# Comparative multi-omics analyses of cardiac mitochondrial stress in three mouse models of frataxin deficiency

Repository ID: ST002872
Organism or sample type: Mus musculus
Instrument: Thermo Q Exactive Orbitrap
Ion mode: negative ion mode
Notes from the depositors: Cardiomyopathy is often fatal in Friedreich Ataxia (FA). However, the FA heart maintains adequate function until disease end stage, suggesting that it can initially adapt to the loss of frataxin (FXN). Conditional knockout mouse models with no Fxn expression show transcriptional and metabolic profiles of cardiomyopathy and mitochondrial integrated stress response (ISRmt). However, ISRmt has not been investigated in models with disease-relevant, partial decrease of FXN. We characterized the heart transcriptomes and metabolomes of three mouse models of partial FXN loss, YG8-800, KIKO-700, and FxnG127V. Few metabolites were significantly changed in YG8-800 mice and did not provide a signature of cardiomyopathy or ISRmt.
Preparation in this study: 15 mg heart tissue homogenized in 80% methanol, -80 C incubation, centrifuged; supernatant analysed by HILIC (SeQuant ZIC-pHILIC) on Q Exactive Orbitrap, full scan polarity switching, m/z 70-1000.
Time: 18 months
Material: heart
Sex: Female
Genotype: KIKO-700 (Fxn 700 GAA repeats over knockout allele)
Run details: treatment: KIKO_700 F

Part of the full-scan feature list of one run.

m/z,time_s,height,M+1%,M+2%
165.040,537,1.5e4,-,-
119.025,537,1.3e4,-,-
89.046,538,7.8e4,-,-
237.124,538,5.0e4,-,-
248.034,538,2.9e4,-,-
265.030,538,2.0e4,-,-
155.082,538,2.0e4,-,-
234.033,538,1.8e4,-,-
140.072,538,1.7e4,-,-
120.066,539,1.2e5,-,-
215.033,539,9.0e4,-,-
112.988,539,7.8e4,-,-
124.999,539,6.5e4,-,-
138.031,539,4.2e4,-,-
319.142,539,2.2e4,-,-
327.129,539,2.2e4,-,-
168.041,539,2.1e4,-,-
177.048,539,1.8e4,-,-
203.067,539,1.6e4,-,-
111.028,539,1.5e4,-,-
119.031,539,1.5e4,-,-
119.038,539,1.4e4,-,-
232.046,539,1.4e4,-,-
153.055,539,1.3e4,-,-
156.043,541,1.5e5,-,-
163.040,541,4.1e4,-,-
159.077,541,3.2e4,-,-
341.016,541,1.5e4,-,-
262.069,542,9.2e4,-,-
98.967,542,6.7e4,-,-
249.126,542,6.2e4,-,-
338.056,542,4.0e4,-,-
166.054,542,2.5e4,-,-
431.586,542,1.9e4,-,-
248.130,542,1.7e4,-,-
242.052,542,1.6e4,-,-
192.990,542,1.5e4,-,-
187.061,542,1.4e4,-,-
89.046,543,7.6e4,-,-
150.001,543,4.0e4,-,-
272.054,543,3.6e4,-,-
100.961,543,3.6e4,-,-
138.023,543,3.1e4,-,-
238.025,543,2.5e4,-,-
344.072,543,2.2e4,-,-
125.900,543,2.0e4,-,-
266.089,543,1.6e4,-,-
299.073,543,1.5e4,-,-
181.050,543,1.5e4,-,-
156.991,544,8.4e4,-,-
166.072,544,4.9e4,-,-
202.987,544,4.3e4,-,-
322.078,544,2.7e4,-,-
420.059,544,2.6e4,-,-
181.085,544,2.0e4,-,-
116.043,544,1.5e4,-,-
202.026,546,1.5e5,-,-
359.014,546,9.1e4,27,-
463.012,546,2.8e4,-,-
180.081,546,2.7e4,-,-
137.967,546,1.8e4,-,-
176.002,546,1.7e4,-,-
231.036,546,1.7e4,-,-
191.035,546,1.5e4,-,-
249.055,546,1.4e4,-,-
243.062,546,1.3e4,-,-
283.028,547,1.5e5,16,18
116.972,547,1.5e5,-,-
381.009,547,9.1e4,-,-
89.047,547,6.2e4,-,-
441.017,547,5.5e4,28,-
118.969,547,5.3e4,-,-
92.928,547,4.6e4,-,-
538.997,547,2.2e4,-,-
188.056,547,1.9e4,-,-
141.011,547,1.8e4,-,-
228.000,548,5.5e4,-,-
172.830,548,4.3e4,-,-
256.996,548,3.1e4,-,-
149.989,548,2.9e4,-,-
94.925,548,2.5e4,-,-
121.041,548,1.8e4,-,-
338.998,548,1.7e4,-,-
137.940,548,1.4e4,-,-
177.034,548,1.4e4,-,-
119.947,549,1.1e5,-,-
168.836,549,5.1e4,-,-
132.982,549,4.7e4,-,-
121.944,549,3.6e4,-,-
125.991,549,2.7e4,-,-
219.992,549,1.7e4,-,-
202.072,549,1.5e4,-,-
196.025,549,1.5e4,-,-
167.021,549,1.5e4,-,-
107.025,549,1.5e4,-,-
318.932,549,1.4e4,-,-
89.022,551,1.5e5,-,-
170.833,551,7.2e4,-,-
374.992,551,7.2e4,-,-
176.981,551,7.1e4,-,-
